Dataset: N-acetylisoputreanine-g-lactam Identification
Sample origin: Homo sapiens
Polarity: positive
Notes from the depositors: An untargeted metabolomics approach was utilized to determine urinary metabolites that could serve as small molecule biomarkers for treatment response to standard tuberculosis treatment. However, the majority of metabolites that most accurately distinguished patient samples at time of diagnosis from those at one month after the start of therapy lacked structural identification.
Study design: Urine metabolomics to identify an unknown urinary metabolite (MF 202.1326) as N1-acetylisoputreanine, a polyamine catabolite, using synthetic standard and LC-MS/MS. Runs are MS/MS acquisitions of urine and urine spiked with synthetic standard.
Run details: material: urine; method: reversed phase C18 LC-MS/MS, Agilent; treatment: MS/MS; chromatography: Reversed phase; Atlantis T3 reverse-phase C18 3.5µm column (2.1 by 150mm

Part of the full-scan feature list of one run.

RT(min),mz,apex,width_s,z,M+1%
5.30,105.042,1.7e3,23,-,-
5.33,110.058,1.8e3,58,-,-
5.39,227.134,2.5e3,19,-,-
5.39,99.091,1.8e3,30,-,-
5.39,168.067,1.4e3,34,-,-
5.46,145.047,3.0e3,13,-,-
5.46,97.040,1.4e3,22,-,-
5.49,181.070,1.4e3,13,-,-
5.49,212.968,1.3e3,6,-,-
5.52,100.934,1.5e3,110,-,-
5.54,134.100,2.2e3,10,-,-
5.54,133.105,1.6e3,10,-,-
5.54,113.061,1.6e3,22,-,-
5.55,130.090,2.5e3,52,-,-
5.55,138.062,1.4e3,12,-,-
5.56,163.044,2.9e3,85,-,-
5.56,136.057,2.8e3,8,-,-
5.56,100.932,1.4e3,5,-,-
5.60,145.053,2.9e3,27,-,-
5.60,117.959,2.6e3,209,-,-
5.61,117.066,2.4e3,11,-,-
5.65,105.042,1.9e3,21,-,-
5.66,144.100,2.5e3,7,-,-
5.66,201.161,2.4e3,69,-,-
5.66,131.072,1.5e3,68,-,-
5.67,102.105,2.4e3,58,-,-
5.67,139.057,1.5e3,6,-,-
5.69,107.025,2.0e3,52,-,-
5.69,189.054,1.7e3,15,-,-
5.69,138.066,1.6e3,7,-,-
5.71,96.046,1.5e3,13,-,-
5.72,143.056,2.7e3,20,-,-
5.72,61.262,1.3e3,7,-,-
5.73,111.057,1.6e3,26,-,-
5.74,130.092,2.1e3,8,-,-
5.75,123.061,2.5e3,19,-,-
5.76,138.059,1.3e3,3,-,-
5.77,212.966,1.6e3,29,-,-
5.77,222.001,1.4e3,89,-,-
5.79,118.016,1.7e3,134,-,-
5.79,181.070,1.7e3,11,-,-
5.79,89.062,1.7e3,3,-,-
5.79,133.104,1.6e3,7,-,-
5.80,142.953,1.5e3,7,-,-
5.81,153.073,1.5e3,5,-,-
5.82,183.149,2.1e3,57,-,-
5.82,119.087,1.3e3,5,-,-
5.83,153.069,1.6e3,17,-,-
5.84,143.059,2.7e3,80,-,-
5.84,142.951,1.6e3,7,-,-
5.85,84.041,2.0e3,4,-,-
5.85,272.975,1.6e3,23,-,-
5.85,160.097,1.3e3,21,-,-
5.86,100.324,1.8e3,116,-,-
5.86,227.128,1.7e3,6,-,-
5.86,113.061,1.7e3,20,-,-
5.87,153.072,1.5e3,7,-,-
5.89,73.065,1.8e3,64,-,-
5.92,102.105,2.4e3,4,-,-
5.92,105.039,1.9e3,7,-,-
5.92,176.994,1.5e3,80,-,-
5.96,138.062,1.6e3,25,-,-
5.97,129.101,1.8e3,24,-,-
5.97,99.091,1.8e3,83,-,-
5.98,143.060,2.5e3,10,-,-
5.98,100.934,1.6e3,39,-,-
5.98,90.054,1.4e3,7,-,-
6.01,189.054,1.5e3,11,-,-
6.02,89.061,1.5e3,16,-,-
6.02,97.042,1.4e3,11,-,-
6.03,146.975,1.4e3,19,-,-
6.04,130.089,2.6e3,41,-,-
6.04,158.978,1.5e3,8,-,-
6.04,107.026,1.4e3,4,-,-
6.05,107.024,1.8e3,14,-,-
6.06,159.065,2.6e3,10,-,-
6.07,144.098,2.3e3,25,-,-
6.07,102.054,2.0e3,11,-,-
6.10,105.042,1.7e3,7,-,-
6.12,139.056,1.6e3,5,-,-
6.14,134.097,2.6e3,17,-,-
6.14,189.050,1.6e3,7,-,-
6.15,110.058,1.6e3,3,-,-
6.15,227.128,1.6e3,9,-,-
6.17,153.071,1.8e3,7,-,-
6.18,133.103,2.0e3,10,-,-
6.18,97.044,1.6e3,30,-,-
6.20,145.051,2.8e3,10,-,-
6.20,139.051,2.1e3,7,-,-
6.21,102.055,2.6e3,99,-,-
6.21,110.042,2.0e3,7,-,-
6.22,105.043,1.7e3,7,-,-
6.23,219.212,1.6e3,5,-,-
6.24,183.147,1.7e3,5,-,-
6.24,84.039,1.7e3,27,-,-
6.25,129.104,1.7e3,5,-,-
6.25,61.225,1.6e3,6,-,-
6.27,110.058,1.8e3,19,-,-
6.28,138.060,1.3e3,13,-,-
6.29,89.063,1.8e3,16,-,-
6.31,102.110,2.9e3,20,-,-
6.31,100.297,1.9e3,33,-,-
6.31,107.028,1.6e3,7,-,-
6.32,168.067,1.4e3,6,-,-
6.33,131.074,1.5e3,22,-,-
6.34,219.208,1.8e3,7,-,-
6.35,110.031,2.3e3,7,-,-
6.35,158.975,1.3e3,10,-,-
6.36,145.053,2.7e3,8,-,-
6.36,144.097,2.2e3,7,-,-
6.36,207.112,1.9e3,57,-,-
6.36,272.972,1.5e3,28,-,-
6.37,113.061,2.0e3,35,-,-
6.37,84.037,1.7e3,8,-,-
6.39,130.086,2.0e3,6,-,-
6.41,134.099,2.5e3,48,-,-
6.41,183.150,2.1e3,23,-,-
6.41,139.053,2.1e3,12,-,-
6.41,227.139,1.9e3,5,-,-
6.41,133.105,1.6e3,9,-,-
6.42,189.055,1.7e3,7,-,-
6.42,61.223,1.6e3,9,-,-
6.43,110.038,2.5e3,9,-,-
6.43,143.056,2.3e3,5,-,-
6.43,166.054,1.4e3,4,-,-
6.44,129.102,1.7e3,5,-,-
6.44,111.056,1.4e3,13,-,-
6.45,212.968,1.5e3,41,-,-
6.46,87.047,1.5e3,19,-,-
6.46,118.014,1.3e3,6,-,-
6.47,117.068,2.6e3,57,-,-
6.47,129.104,1.6e3,7,-,-
6.48,107.024,1.9e3,65,-,-
6.49,118.015,1.5e3,18,-,-
6.51,145.051,3.0e3,21,-,-
6.51,158.975,1.5e3,37,-,-
6.52,110.031,2.4e3,5,-,-
6.52,144.101,2.2e3,21,-,-
6.52,227.145,1.7e3,5,-,-
6.52,133.105,1.4e3,15,-,-
6.53,123.063,2.4e3,62,-,-
6.53,139.051,2.1e3,18,-,-
6.55,131.073,1.4e3,14,-,-
6.56,207.111,1.8e3,4,-,-
6.57,163.043,2.8e3,82,-,-
6.57,100.325,1.7e3,23,-,-
6.57,131.983,1.6e3,25,-,-
6.57,61.230,1.6e3,6,-,-
6.57,173.987,1.4e3,15,-,-
6.58,181.072,1.8e3,10,-,-
6.59,84.036,1.6e3,5,-,-
6.60,227.138,2.0e3,5,-,-
6.62,153.070,1.7e3,11,-,-
6.62,138.061,1.5e3,23,-,-
6.63,100.297,2.0e3,27,-,-
6.63,100.323,1.8e3,7,-,-
6.64,102.110,2.5e3,10,-,-
6.64,116.106,2.1e3,7,-,-
6.64,61.249,1.4e3,8,-,-
6.65,117.959,2.6e3,98,-,-
6.65,176.994,1.3e3,23,-,-
6.66,97.043,1.5e3,15,-,-
6.67,189.053,2.0e3,9,-,-
6.68,219.209,1.9e3,29,-,-
6.68,146.082,1.9e3,44,-,-
6.69,207.113,1.5e3,14,-,-
6.70,189.055,1.6e3,13,-,-
6.70,90.056,1.5e3,104,-,-
6.73,183.149,1.8e3,3,-,-
6.74,105.042,1.9e3,7,-,-
6.74,181.071,1.7e3,5,-,-
6.75,111.059,1.5e3,5,-,-
6.76,98.985,1.5e3,5,-,-
6.76,160.099,1.5e3,15,-,-
6.77,145.048,2.8e3,5,-,-
6.78,130.090,2.3e3,6,-,-
6.78,159.071,1.9e3,5,-,-
6.78,98.060,1.9e3,13,-,-
6.80,219.995,1.6e3,18,-,-
6.83,144.099,2.2e3,29,-,-
6.83,113.060,2.0e3,37,-,-
6.83,100.933,1.6e3,89,-,-
6.83,84.034,1.4e3,8,-,-
6.84,183.150,2.4e3,4,-,-
6.84,96.047,1.6e3,42,-,-
6.84,133.103,1.5e3,4,-,-
6.84,87.047,1.4e3,20,-,-
6.85,145.053,2.7e3,7,-,-
6.85,140.064,1.4e3,13,-,-
6.85,131.983,1.3e3,27,-,-
6.87,117.067,2.6e3,28,-,-
6.89,118.017,1.8e3,23,-,-
6.89,138.062,1.5e3,22,-,-
6.90,116.109,2.2e3,19,-,-
6.91,168.069,1.5e3,28,-,-
6.95,159.067,2.2e3,18,-,-
6.95,207.112,1.6e3,21,-,-
6.96,134.099,2.3e3,13,-,-
6.96,110.044,2.0e3,7,-,-
6.97,189.052,1.7e3,7,-,-
